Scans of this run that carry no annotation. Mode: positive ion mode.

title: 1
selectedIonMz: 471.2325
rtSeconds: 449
mass: [125.0569,142.9344,145.0936,173.0952,186.1340,210.1264,259.8134,272.9489,293.2835,308.2244,315.2737,324.6903,334.1182,391.2707,391.6653,403.9270,410.2034,411.2239,424.4785,427.2921,453.3670,454.3719,455.3694,468.3552,469.2903,469.3550,469.6914,471.2358]
ab: [96,104,106,101,139,126,109,106,93,93,87,82,96,93,85,87,134,101,156,123,134,85,85,76,142,131,98,999]

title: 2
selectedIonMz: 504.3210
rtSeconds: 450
mass: [173.1374,244.1515,313.2597,316.1550,353.2147,359.4364,395.2310,403.6999,435.1705,438.2067,439.3115,442.4290,456.8326,458.7873,462.1827,465.3502,468.2829,481.8477,483.3956,488.2519,493.3358,493.8310,501.3177,501.4032,501.8585,502.3306,502.3622,504.3284]
ab: [53,56,65,53,82,52,61,68,62,52,61,56,59,59,49,73,111,47,49,64,87,100,50,85,49,68,79,999]

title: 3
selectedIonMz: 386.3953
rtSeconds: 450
mass: [143.0704,148.9842,239.2626,269.2399,277.2282,279.0234,285.2683,321.6998,338.3731,339.3489,339.3856,343.1617,350.3777,359.2289,360.3275,361.0381,361.7759,365.4002,366.3710,366.3977,368.3859,369.1917,369.3940,370.9683,382.3398,384.2491,384.6979,386.3985]
ab: [90,102,139,102,73,94,128,78,61,99,78,104,64,90,90,76,94,33,102,59,574,42,106,42,40,59,71,999]

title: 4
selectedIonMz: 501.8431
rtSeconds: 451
mass: [101.0668,154.9980,161.9682,209.1499,263.1191,276.1749,313.2421,317.3026,331.2003,349.4209,355.2901,362.9285,365.9292,366.1310,367.1753,374.0645,413.2979,430.9335,460.2891,463.1717,465.3244,480.3503,493.8620,494.7780,499.3694,499.9179,500.2116,501.8496]
ab: [786,639,687,589,589,573,786,589,606,573,606,737,999,540,786,639,540,622,753,589,655,901,868,655,589,770,540,704]

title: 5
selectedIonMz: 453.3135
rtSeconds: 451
mass: [79.9578,81.8969,182.0352,195.1029,204.2256,207.1685,234.9597,263.2903,293.2890,305.1752,339.2426,343.2759,363.2841,369.2912,376.8798,380.2217,396.7003,437.3591,438.3651,439.9959,441.8306,443.3925,443.6985,448.3769,450.3345,451.3048,451.3941,453.3163]
ab: [59,58,87,61,55,54,68,64,58,56,58,70,64,133,55,55,55,61,58,91,77,61,56,56,54,507,54,999]

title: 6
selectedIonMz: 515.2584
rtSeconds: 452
mass: [79.9899,81.0794,107.0103,142.9395,143.9477,178.0587,203.1801,226.9415,227.1485,251.0160,263.1255,313.0237,327.1090,329.2399,339.1949,341.3022,377.3976,389.2591,391.2682,409.0641,411.3134,447.2017,451.9154,482.3203,482.8092,513.2264,513.3346,515.2632]
ab: [62,75,78,59,74,67,50,46,58,45,64,75,67,66,64,53,54,54,46,64,45,48,64,88,56,62,50,999]

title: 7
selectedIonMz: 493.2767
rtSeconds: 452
mass: [123.1172,212.1135,226.9595,254.8905,259.1598,279.2261,316.9162,343.0473,367.2095,376.0996,383.1651,398.9153,413.3241,413.4313,414.3289,414.7070,415.3152,415.3513,455.3788,460.3049,460.7902,462.2896,468.2785,468.7888,485.2614,490.3075,491.2998,491.3351]
ab: [40,81,79,58,72,43,62,83,50,52,72,38,999,50,296,77,64,70,72,45,77,70,95,93,52,77,43,48]

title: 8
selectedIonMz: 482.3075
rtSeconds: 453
mass: [135.0860,140.0699,171.1059,191.0981,227.1185,313.2737,323.8021,325.2542,356.8449,367.1981,369.1610,371.2519,373.2103,413.2694,416.2811,421.2010,427.2270,431.1524,441.2366,444.6631,446.2930,452.0042,460.8357,467.3358,474.0416,479.3213,480.6687]
ab: [576,826,519,154,769,461,250,711,615,845,634,576,845,653,941,327,538,576,653,749,576,999,307,672,442,596,941]

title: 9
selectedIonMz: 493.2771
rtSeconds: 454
mass: [133.1016,182.1157,196.0213,243.1573,251.1705,251.2998,257.2537,287.0189,288.9238,305.2863,310.9846,313.9751,337.1196,353.2671,408.3881,412.3029,413.3214,414.3254,414.7516,415.3373,423.1558,426.2320,431.3301,454.6952,460.2975,490.2900,491.3042,493.2770]
ab: [97,75,87,115,97,90,99,127,66,97,71,106,104,71,111,68,999,363,75,87,82,78,66,75,85,106,73,113]

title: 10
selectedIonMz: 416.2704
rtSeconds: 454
mass: [140.1500,144.0767,221.1384,247.2399,282.2574,288.9170,303.2381,311.2760,318.6973,329.3302,339.2865,355.3050,358.1996,394.7918,399.2851,399.3487,405.2729,405.7859,413.3042,413.3346,413.7956,414.2528,414.3048,416.2740]
ab: [30,42,36,28,41,33,25,23,25,31,20,30,31,36,33,23,76,28,24,46,28,22,30,999]

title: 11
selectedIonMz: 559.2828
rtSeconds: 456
mass: [142.9396,177.1167,205.1391,212.2058,247.1456,265.1045,283.1738,284.1795,287.2072,333.8526,367.2926,400.0482,413.3090,424.1709,431.0688,433.7134,437.1564,454.7579,479.3159,479.3871,480.4059,508.8116,518.3602,525.3803,527.1976,557.3323,557.3993,559.2880]
ab: [149,71,66,75,87,76,66,50,68,57,55,54,49,73,68,54,73,52,54,102,62,57,66,62,85,135,160,999]

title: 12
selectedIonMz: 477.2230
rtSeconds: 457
mass: [129.0545,195.1441,228.0157,280.0676,285.2911,303.0468,310.9313,341.6692,371.1169,397.3141,415.3792,424.5194,457.3592,461.3946,471.3880,475.3283,477.2177]
ab: [124,175,113,146,139,135,124,109,120,117,95,84,113,113,62,160,999]

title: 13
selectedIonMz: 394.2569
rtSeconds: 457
mass: [142.9462,157.0961,161.1557,162.1350,205.1676,211.2357,218.1558,236.9218,247.1643,255.2173,282.2703,285.1668,296.1843,316.1330,331.1887,345.6981,348.1934,352.1973,354.4045,371.2166,376.3073,377.3427,379.3210,380.1471]
ab: [589,749,928,625,642,464,696,232,660,660,285,535,910,232,642,999,500,589,696,892,392,553,625,268]

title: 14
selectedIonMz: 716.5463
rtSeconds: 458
mass: [177.1143,195.0582,226.9534,252.8829,262.1512,337.1104,361.2571,363.2155,377.3046,378.2679,379.1316,420.3148,479.3558,527.3812,550.3188,633.4556,643.4280,648.3624,649.4144,649.4600,669.4437,674.3190,678.9214,699.5346,713.3994,713.4685,714.4577,716.5518]
ab: [470,400,388,540,388,435,470,447,447,411,435,435,388,752,458,411,411,540,400,411,552,423,529,423,470,435,435,999]

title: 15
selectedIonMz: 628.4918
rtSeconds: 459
mass: [133.0925,161.1258,163.1558,242.1870,265.1667,283.1980,286.2777,289.1947,301.1243,311.1954,315.7977,373.3451,427.2560,437.3448,438.3568,472.9159,496.9098,545.3926,545.4246,546.4124,567.4459,593.4435,606.6949,611.4724,623.2935,624.9244,626.5973,628.4951]
ab: [211,227,227,211,268,211,206,211,263,206,232,196,247,273,196,196,206,309,366,546,206,206,206,551,227,196,206,999]

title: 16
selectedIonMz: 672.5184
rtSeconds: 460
mass: [177.1198,211.0714,311.2867,312.2988,317.3842,352.7774,398.3910,426.8036,427.6511,437.2158,483.3388,574.2412,575.5010,589.4279,590.4243,591.4185,591.4572,603.1801,603.3224,604.3201,612.4836,630.7493,642.7222,651.0544,656.4997,669.4402,670.4490,672.5214]
ab: [440,440,390,460,500,390,350,370,390,370,719,380,430,430,699,480,400,360,899,739,460,390,380,460,380,370,460,999]

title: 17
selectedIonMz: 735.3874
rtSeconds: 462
mass: [107.0864,142.9409,151.1124,195.0603,233.0747,239.0884,252.7499,283.1072,286.0988,287.1480,308.2212,309.1317,378.2871,391.2852,392.2842,412.3147,439.3318,571.4172,615.4401,616.4453,617.4459,618.4348,631.4283,634.4526,669.3405,679.7512,726.9764,735.3928]
ab: [39,39,37,46,40,64,46,69,37,48,36,36,48,41,40,40,41,47,274,83,40,49,37,44,37,38,40,999]

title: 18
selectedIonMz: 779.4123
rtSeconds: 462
mass: [260.9955,290.0986,309.1374,316.0449,365.1292,372.1763,417.3616,421.2292,437.1652,439.3151,450.3170,479.3557,591.5096,611.3798,615.4391,634.9140,655.3823,659.4719,660.4717,661.4652,662.4736,674.8046,679.4607,691.3736,744.9508,777.0410,777.5170,779.4189]
ab: [57,53,68,52,50,50,64,52,67,61,63,54,57,64,68,53,71,307,147,75,54,50,60,70,54,59,108,999]

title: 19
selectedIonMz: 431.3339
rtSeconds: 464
mass: [95.0913,102.0498,109.1021,111.0462,111.1196,112.1205,129.0561,147.0678,226.9503,226.9779,227.9625,249.2599,257.1328,267.2681,281.0955,313.1298,340.1271,352.0193,411.3141,413.3233,413.4077,414.3306,415.3334,416.3265,423.8856,428.4088,429.3100,431.3353]
ab: [105,129,105,145,154,181,148,406,148,117,95,98,157,135,126,105,178,98,138,999,135,461,108,114,111,117,95,320]

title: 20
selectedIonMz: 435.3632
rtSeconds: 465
mass: [111.1195,133.0881,177.1094,184.8902,238.8812,239.0843,239.1467,239.2197,285.2754,287.2722,306.1811,314.1201,325.0142,329.3053,341.2915,347.3186,365.1533,373.2607,391.3396,414.2821,415.2549,415.3429,416.3344,432.3398,433.2010,433.2466,433.3155,435.3667]
ab: [310,407,349,388,417,398,475,407,407,398,310,417,310,349,340,388,369,340,699,495,427,534,310,475,369,349,398,999]

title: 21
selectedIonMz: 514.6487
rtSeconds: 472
mass: [139.1344,200.9541,205.0432,206.7768,215.0752,333.2508,339.8999,357.3423,363.2016,372.2699,417.9407,476.3250,497.3769,505.3495,507.3341,507.4143,507.6573,511.3583,512.2618,512.3669,512.4390,512.6649,513.0062,513.1060,514.6553]
ab: [64,46,48,73,49,49,72,56,53,51,87,49,45,56,88,68,61,64,51,68,75,72,125,62,999]

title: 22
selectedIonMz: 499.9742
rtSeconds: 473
mass: [226.9532,229.0966,241.1846,263.1257,319.2238,324.1965,325.2617,334.3884,362.9348,366.7676,381.2783,417.8993,430.9132,437.9279,455.3622,456.2078,470.3313,478.8774,482.3593,492.6546,493.3140,494.7694,496.8391,498.3193,498.3677,498.4330,499.9783]
ab: [93,59,55,55,72,91,59,55,69,59,75,65,97,58,73,54,75,69,62,57,57,61,65,108,70,55,999]

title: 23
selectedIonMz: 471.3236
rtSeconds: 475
mass: [137.0056,173.0717,173.1188,210.2679,214.8146,239.2345,258.2919,265.9641,267.9348,327.3030,335.9946,351.3054,451.3395,456.3810,457.4233,465.7144,467.2921,467.4943,467.7224,468.3468,468.3812,468.7560,469.3569]
ab: [486,578,631,526,184,421,460,434,355,329,513,683,421,526,500,592,302,302,407,880,407,381,999]

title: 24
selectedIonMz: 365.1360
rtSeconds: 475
mass: [98.0383,158.9702,159.9630,163.0767,226.9535,227.8867,228.2744,228.9515,242.2701,245.0289,302.2818,313.1888,314.2040,326.3567,327.2490,331.3447,331.8629,336.8342,350.1425,355.2933,363.2660,365.1341]
ab: [62,61,46,45,104,62,39,45,45,62,66,69,59,45,66,50,46,50,36,45,76,999]

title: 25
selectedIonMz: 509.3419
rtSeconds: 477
mass: [195.1472,197.0815,253.8808,339.2276,346.3728,360.1873,371.2363,378.1324,395.2766,397.9734,438.1646,455.2893,462.8072,467.3397,471.0387,471.3325,474.3273,485.3049,487.3898,493.3972,506.3505,507.2601,507.3280,509.3412]
ab: [170,257,179,238,24,165,189,184,204,150,155,131,131,209,136,199,223,223,136,175,141,238,189,999]

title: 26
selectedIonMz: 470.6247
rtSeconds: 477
mass: [78.0472,119.0850,132.9890,148.1908,149.0934,169.9492,184.8926,187.1484,215.8633,235.7931,249.1808,265.9676,272.2000,287.2885,307.1599,315.8787,316.2290,317.7137,345.2254,369.2946,379.1044,393.4442,411.3305,427.3501,432.1776,450.3045,457.3428,468.3265]
ab: [730,555,650,999,571,476,571,571,476,920,476,555,539,618,523,476,618,682,857,476,428,809,936,460,730,666,650,571]

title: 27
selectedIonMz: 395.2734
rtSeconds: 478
mass: [133.0992,203.8871,227.1903,229.0932,278.1893,329.0772,334.2387,343.2498,350.7612,354.3039,355.3836,357.2057,375.3548,387.8073,393.2942,395.2785]
ab: [65,82,98,92,50,67,67,56,52,52,65,61,36,25,54,999]

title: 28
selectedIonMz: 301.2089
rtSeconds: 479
mass: [95.0909,103.0734,182.1611,184.8840,216.9288,219.2066,240.2375,257.2447,257.8761,258.2533,259.2587,262.1090,276.2537,277.2669,285.1669]
ab: [377,369,353,323,338,338,292,353,154,999,307,315,307,392,269]

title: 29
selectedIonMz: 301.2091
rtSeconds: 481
mass: [110.1041,118.1052,121.8724,159.1711,201.1382,203.8642,227.7726,239.1514,257.2419,258.2493,277.2571,283.1875,299.1687,301.2117]
ab: [134,86,86,104,11,27,91,91,220,206,43,120,109,999]

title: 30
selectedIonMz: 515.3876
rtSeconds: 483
mass: [102.0455,131.0567,159.0431,199.0283,200.0939,226.9492,227.1273,227.2623,239.1916,243.9461,277.1844,333.7659,360.7958,362.2225,383.2974,383.8665,395.3217,415.1042,445.7338,456.2964,469.3427,479.2732,481.3582,502.3235,503.2160,512.3651,513.3502,515.3906]
ab: [94,81,74,122,91,99,107,129,94,89,89,145,86,104,86,89,109,109,101,79,74,74,91,94,86,76,104,999]

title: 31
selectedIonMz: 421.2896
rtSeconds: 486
mass: [162.1326,195.1303,216.9213,292.2040,329.1166,351.2233,352.7355,368.7399,376.0218,405.1721,409.7884,418.0854,418.7450,419.3240,421.2928]
ab: [64,110,121,68,53,57,70,73,97,88,26,75,123,95,999]

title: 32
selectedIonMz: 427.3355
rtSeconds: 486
mass: [121.8350,123.0507,125.1326,162.1326,217.1986,226.9142,226.9502,245.2626,259.2491,262.1252,407.3505,409.3010,419.0546,422.6967,425.2362,425.2903,427.3388]
ab: [34,95,63,81,77,59,71,73,77,85,45,69,24,49,67,124,999]

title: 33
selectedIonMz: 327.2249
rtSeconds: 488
mass: [111.1193,136.1196,142.9750,178.1701,210.1814,210.9237,267.2545,285.2781,301.0894,311.7114,325.1717,325.2002,325.3294,327.2271]
ab: [183,151,165,115,188,174,174,197,156,55,183,220,78,999]

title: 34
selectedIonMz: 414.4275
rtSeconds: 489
mass: [95.0852,133.1060,175.1384,266.2530,288.2539,301.2065,324.9092,351.1486,359.3753,359.4017,361.2681,366.4040,376.2032,378.4146,396.4171,396.4617,397.4030,397.4311,397.4769,400.8170,401.1758,408.7530,410.1148,412.3063,414.4286]
ab: [111,138,100,100,95,32,43,157,81,65,67,116,103,111,113,38,108,73,51,54,84,103,51,105,999]

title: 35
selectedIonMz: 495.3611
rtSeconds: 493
mass: [135.0582,184.0385,226.9444,258.2986,289.9328,294.9497,325.7857,332.2768,346.1952,352.2092,353.2222,355.3125,362.9209,381.3020,382.3055,383.3015,396.1692,409.3339,434.0584,435.3116,439.3197,445.3138,456.7856,488.8940,491.8690,492.3352,493.7822,495.3617]
ab: [79,50,98,50,67,70,62,46,54,73,53,70,46,73,53,50,45,50,57,68,56,46,73,46,42,82,54,999]

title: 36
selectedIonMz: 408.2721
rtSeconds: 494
mass: [119.0850,171.1189,172.9829,209.1498,215.0921,226.9565,253.1870,256.3128,291.1711,338.3522,351.1977,359.2664,367.1332,377.2932,406.3274,408.2769]
ab: [296,219,201,219,230,219,89,254,230,142,130,225,195,183,171,999]

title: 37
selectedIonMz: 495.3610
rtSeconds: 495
mass: [134.8547,149.9184,199.0703,226.9469,231.2038,288.9304,362.9159,381.3010,385.2364,386.2175,437.1986,451.3609,452.3510,455.3062,460.7926,464.6544,472.9282,475.4002,489.5804,492.3492,493.2181,493.3050,493.3649,495.3618]
ab: [91,109,139,162,109,94,180,91,127,112,118,80,97,118,130,82,24,100,41,153,97,100,124,999]

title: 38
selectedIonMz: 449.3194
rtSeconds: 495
mass: [193.1173,208.0832,226.0517,233.1812,237.1397,242.7631,332.1714,345.0294,345.8136,381.2953,382.3009,411.3615,424.4543,430.3754,434.3691,436.2336,444.7173,447.7823,449.3230]
ab: [97,44,91,13,97,60,120,50,112,300,99,97,120,76,86,37,16,63,999]

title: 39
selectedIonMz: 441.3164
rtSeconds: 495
mass: [135.1252,191.1805,229.0932,276.7437,288.0312,288.9202,306.9088,368.3275,369.0001,371.0676,371.2593,375.1697,381.3593,387.1490,393.3415,419.2220,421.3314,425.3857,435.2531,435.5355,437.3318,438.3604,439.3412,441.3099]
ab: [406,225,330,421,90,330,278,218,188,353,406,240,308,278,248,225,293,90,203,188,173,248,398,999]

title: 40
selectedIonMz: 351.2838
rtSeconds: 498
mass: [96.9948,142.9965,165.1319,239.2163,290.7196,295.2882,311.2795,313.2878,331.2947,334.8031,349.1780]
ab: [103,551,586,448,500,741,448,138,999,430,586]

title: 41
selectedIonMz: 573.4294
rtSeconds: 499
mass: [128.9509,228.1396,249.1089,251.0383,287.1440,295.1175,337.1090,347.0812,368.9587,398.2958,448.3771,452.1782,463.3133,465.1573,467.7364,491.3841,504.3022,505.3665,529.3264,539.3651,539.8737,542.4850,562.6393,566.7778,567.4177,571.4214,571.8878,573.4347]
ab: [31,50,42,57,43,40,53,45,40,40,39,38,40,29,50,35,44,47,33,43,47,42,33,33,52,59,44,999]

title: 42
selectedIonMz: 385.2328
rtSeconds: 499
mass: [125.1373,187.1487,239.8634,263.8203,266.1758,324.3434,347.1739,367.3357,383.2893,385.2301]
ab: [62,223,199,366,248,161,230,273,217,999]

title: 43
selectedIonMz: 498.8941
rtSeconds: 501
mass: [131.0977,158.9805,184.8900,226.9545,228.9579,294.9532,362.9251,364.2179,399.2811,427.4122,430.9083,431.9090,437.2780,453.2195,455.9268,456.3860,456.8368,479.3562,480.4244,481.3453,483.4042,495.3164,495.8143,496.3350,497.3555,497.3815]
ab: [469,553,433,999,601,722,457,72,505,253,734,325,385,361,445,469,289,373,409,349,373,650,421,577,891,421]

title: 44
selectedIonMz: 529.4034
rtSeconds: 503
mass: [179.0694,226.9504,227.9442,246.2834,253.1459,270.0439,318.1647,322.1676,325.3944,345.9769,377.2238,416.9557,454.2838,455.4002,461.2120,487.2673,495.3227,496.8299,501.7397,505.5990,509.2664,509.3864,513.3979,521.0612,524.1689,527.3269,527.7337,529.4067]
ab: [17,17,20,15,17,17,15,23,14,17,19,15,22,17,14,20,17,23,14,19,15,29,14,20,14,16,20,999]

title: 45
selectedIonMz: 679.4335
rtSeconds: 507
mass: [151.0729,271.9563,338.1095,349.2001,363.1652,365.1283,397.2619,421.8166,454.3075,510.1277,520.0057,539.6725,594.0376,635.4090,642.9366,645.3663,657.0530,660.1381,661.3557,673.5833,676.2358,676.4683,677.3936,677.4576,677.5060,677.6806,677.8154,679.4359]
ab: [110,92,84,97,107,296,105,115,89,94,92,153,102,97,97,97,82,115,89,82,87,105,89,219,107,112,102,999]

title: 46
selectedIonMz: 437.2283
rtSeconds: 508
mass: [159.1230,187.1506,192.1803,228.1657,253.8801,259.7873,275.1329,320.8566,325.2459,351.4278,367.1389,370.1853,374.3018,395.1464,395.4709,400.7008,401.2986,435.2988,437.2297]
ab: [103,37,86,77,84,64,64,40,60,53,51,26,84,51,11,53,70,132,999]

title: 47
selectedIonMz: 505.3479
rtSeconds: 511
mass: [137.1292,232.2399,382.7481,392.3080,414.9824,431.2678,437.2319,437.2693,437.3276,438.2480,438.3979,439.2151,463.3468,464.3590,465.3626,466.3807,479.2382,479.9695,480.2539,480.3072,480.4066,480.6512,481.3013,481.3493,484.3758,502.3813,503.3242,505.3499]
ab: [122,137,171,144,106,99,581,163,167,133,118,114,122,133,163,114,125,524,175,388,140,239,167,152,106,122,133,999]

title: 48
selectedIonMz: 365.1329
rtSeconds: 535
mass: [75.9514,85.0075,94.9009,95.9800,146.1070,158.9616,159.9679,197.1847,225.7793,226.9493,228.2382,243.1103,243.1786,247.1738,292.6805,298.8656,357.3971,360.1454,362.2485,363.1279,363.2227,365.1348]
ab: [59,35,48,88,38,213,61,68,54,220,52,30,28,57,59,65,61,65,57,51,45,999]

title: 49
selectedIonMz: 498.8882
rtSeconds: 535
mass: [158.9671,165.1265,213.1260,226.9512,227.9563,228.9514,230.9252,247.9912,257.1989,273.9989,294.9477,295.9447,357.3933,362.9267,363.9134,378.7902,388.7402,388.9442,414.2646,430.9165,455.3397,466.2899,467.7782,469.1696,479.2420,495.3836,497.3597,498.8938]
ab: [230,215,206,818,201,225,201,152,201,230,235,132,269,730,147,142,122,157,211,999,127,152,215,245,176,201,181,122]

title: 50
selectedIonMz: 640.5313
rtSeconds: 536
mass: [177.1114,211.0910,299.7986,309.2734,311.2858,327.2018,331.2066,341.3362,353.2288,367.2429,387.2384,426.7530,439.3854,447.4237,489.3682,499.7701,507.3873,604.9050,607.4238,623.4888,623.5233,623.9875,624.5106,624.5793,638.4466,638.5541,638.7604,640.5383]
ab: [363,371,363,310,257,356,310,393,295,265,257,378,318,409,288,378,446,288,257,280,999,257,371,257,348,295,325,757]

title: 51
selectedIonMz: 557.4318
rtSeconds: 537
mass: [105.0834,139.8764,189.0971,199.0811,225.1096,226.9469,331.0254,339.1389,352.9053,354.8938,370.8521,374.9954,395.3999,401.3108,413.0740,421.8741,423.3268,425.6557,488.3315,489.3680,491.3777,499.8673,541.7183,554.3636,555.1652,555.3903,555.4795,557.4343]
ab: [74,55,64,70,76,56,45,50,67,62,67,85,44,76,77,61,61,47,65,56,50,59,65,56,61,45,55,999]

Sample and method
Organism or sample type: Homo sapiens
MS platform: maXis
Run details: method: electrospray ionization (positive), C18 reverse phase, maXis Impact; material: skin swab; clinical group: healthy; extract: ethanol-water (1:1)
Dataset: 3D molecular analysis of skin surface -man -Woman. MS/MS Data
